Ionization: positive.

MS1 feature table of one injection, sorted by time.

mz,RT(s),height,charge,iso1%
100.519,157,4.1e0,-,-
339.108,157,2.0e0,-,-
131.964,158,3.0e0,-,-
148.061,158,2.0e0,-,-
159.965,159,6.1e0,-,-
538.277,159,2.0e0,-,-
142.969,161,7.1e0,-,-
111.524,161,3.0e0,-,-
221.119,163,3.0e1,-,-
202.113,163,2.0e1,-,-
169.985,163,7.1e0,-,-
404.146,163,2.4e1,-,-
145.932,163,1.0e1,-,-
361.219,163,4.1e0,-,-
115.118,163,2.0e0,-,-
173.135,164,1.4e1,-,-
132.101,164,9.1e0,-,-
275.097,164,3.0e0,-,-
129.958,164,3.0e0,-,-
155.000,165,1.1e1,-,-
182.978,167,9.1e0,-,-
102.090,167,5.1e0,-,-
297.094,167,4.1e0,-,-
183.940,167,3.0e0,-,-
186.960,168,2.5e1,-,-
158.006,168,1.7e1,-,-
117.937,168,5.4e0,-,-
111.021,169,2.3e1,-,-
236.938,170,5.1e0,-,-
159.966,170,9.7e0,-,-
112.018,170,5.1e0,-,-
115.969,171,1.1e1,-,-
151.950,171,4.1e0,-,-
117.940,172,7.1e0,-,-
157.143,172,6.1e0,-,-
155.001,173,9.1e0,-,-
139.968,174,6.1e0,-,-
111.521,174,4.1e0,-,-
344.194,174,4.1e0,-,-
599.202,175,3.0e0,-,-
135.105,176,1.8e1,-,-
128.957,176,3.5e1,-,-
100.511,177,6.1e0,-,-
140.972,177,4.1e0,-,-
157.087,177,9.1e0,-,-
110.016,178,7.1e0,-,-
159.961,178,7.1e0,-,-
114.972,179,1.1e1,-,-
171.159,180,3.9e0,-,-
130.970,180,3.8e1,-,-
153.946,181,2.0e0,-,-
111.021,181,1.9e1,-,-
100.516,181,7.1e0,-,-
143.960,182,6.1e0,-,-
368.230,182,3.0e0,-,-
186.967,183,2.5e1,-,-
110.022,183,8.1e0,-,-
169.985,183,7.1e0,-,-
208.943,183,3.0e0,-,-
112.963,185,1.3e1,-,-
159.971,185,1.0e1,-,-
103.043,186,3.0e0,-,-
229.162,187,3.4e1,-,-
379.128,187,9.1e0,-,-
700.172,188,1.4e1,-,-
157.092,188,7.1e0,-,-
143.964,189,6.1e0,-,-
129.052,191,2.0e0,-,-
159.100,191,1.3e1,-,-
146.063,192,3.0e1,-,-
192.069,192,1.6e1,-,-
114.974,192,8.1e0,-,-
131.975,192,4.1e0,-,-
112.954,193,9.1e0,-,-
102.098,193,8.1e0,-,-
110.016,193,8.1e0,-,-
147.058,193,2.0e0,-,-
171.149,195,8.1e0,-,-
389.235,195,7.1e0,-,-
112.961,196,9.1e0,-,-
169.981,196,8.1e0,-,-
138.979,196,3.0e0,-,-
111.021,196,2.4e1,-,-
128.956,197,3.8e1,-,-
141.962,198,3.4e1,-,-
115.965,198,9.1e0,-,-
494.166,198,6.1e0,-,-
143.043,198,3.0e0,-,-
100.510,198,8.1e0,-,-
169.985,199,1.0e1,-,-
305.178,199,7.1e0,-,-
501.171,201,3.0e0,-,-
391.296,202,6.1e0,-,-
115.968,202,1.4e1,-,-
114.971,202,1.1e1,-,-
110.020,203,1.0e1,-,-
334.013,203,4.4e0,-,-
136.075,203,2.0e0,-,-
139.019,204,3.8e0,-,-
169.979,205,1.1e1,-,-
149.961,205,6.1e0,-,-
208.937,205,3.0e0,-,-
145.933,206,1.2e1,-,-
202.965,206,3.0e0,-,-
115.963,207,1.1e1,-,-
100.015,207,3.0e0,-,-
121.960,207,2.0e0,-,-
165.064,207,2.0e0,-,-
114.975,208,9.7e0,-,-
158.007,208,2.2e1,-,-
143.961,209,6.6e0,-,-
112.020,209,1.1e1,-,-
111.982,209,8.0e0,-,-
236.935,209,5.1e0,-,-
201.020,209,3.0e0,-,-
374.242,210,1.3e1,-,-
102.018,210,7.1e0,-,-
511.779,210,2.0e0,-,-
145.928,211,6.1e0,-,-
129.043,212,4.1e0,-,-
100.510,213,9.0e0,-,-
141.966,213,3.6e1,-,-
334.045,213,2.8e1,-,-
467.202,214,2.0e0,-,-
115.967,214,1.3e1,-,-
111.991,214,1.1e1,-,-
112.017,215,7.1e0,-,-
147.043,215,5.1e0,-,-
102.087,216,3.0e0,-,-
1163.330,216,2.1e1,-,-
1742.430,216,8.1e0,-,-
186.962,217,2.2e1,-,-
117.935,217,6.0e0,-,-
114.977,218,1.2e1,-,-
177.060,219,3.6e1,-,-
100.512,219,8.1e0,-,-
141.961,219,3.5e1,-,-
102.099,221,6.1e0,-,-
434.112,221,3.0e0,-,-
147.047,221,1.6e1,-,-
156.968,222,8.1e0,-,-
137.994,222,3.0e0,-,-
158.009,222,1.7e1,-,-
111.990,222,1.6e1,-,-
145.933,223,1.2e1,-,-
110.017,223,1.0e1,-,-
827.700,223,2.0e0,-,-
255.119,223,6.1e0,-,-
437.204,224,1.9e1,-,-
236.948,224,6.1e0,-,-
141.963,225,3.6e1,-,-
186.962,226,2.5e1,-,-
743.213,227,1.4e1,-,-
110.021,227,9.1e0,-,-
158.002,227,1.1e1,-,-
679.100,228,4.1e0,-,-
603.140,228,3.4e1,-,-
1214.225,228,3.1e1,-,-
318.044,229,1.6e1,-,-
410.031,229,9.5e0,-,-
111.991,229,1.0e1,-,-
172.003,230,7.1e0,-,-
143.960,230,5.6e0,-,-
112.017,230,1.4e1,-,-
408.185,231,3.2e1,-,-
1215.234,231,3.2e1,-,-
606.185,231,4.4e0,-,-
597.152,232,2.5e1,-,-
605.138,232,1.1e1,-,-
600.614,232,6.1e0,-,-
184.978,232,6.1e0,-,-
548.164,232,2.6e1,-,-
422.160,232,1.8e1,-,-
592.121,233,3.4e1,-,-
587.138,233,3.2e1,-,-
1183.250,233,3.1e1,-,-
130.973,233,3.0e1,-,-
115.977,234,7.1e0,-,-
385.136,234,3.3e1,-,-
666.083,235,3.5e1,-,-
1222.331,235,3.5e1,-,-
545.309,235,3.0e0,-,-
662.074,236,1.3e1,-,-
516.166,236,7.1e0,-,-
154.994,236,7.7e0,-,-
663.067,237,7.1e0,-,-
117.938,237,5.9e0,-,-
727.219,238,3.5e1,-,-
640.274,238,2.1e1,-,-
640.786,238,1.0e1,-,-
142.980,238,6.1e0,-,-
325.148,238,1.2e1,-,-
186.962,239,3.1e1,-,-
635.309,239,5.1e0,-,-
141.963,239,2.6e1,-,-
339.070,239,2.1e1,-,-
156.974,239,9.1e0,-,-
158.008,241,1.6e1,-,-
151.961,241,5.1e0,-,-
207.147,241,1.1e1,-,-
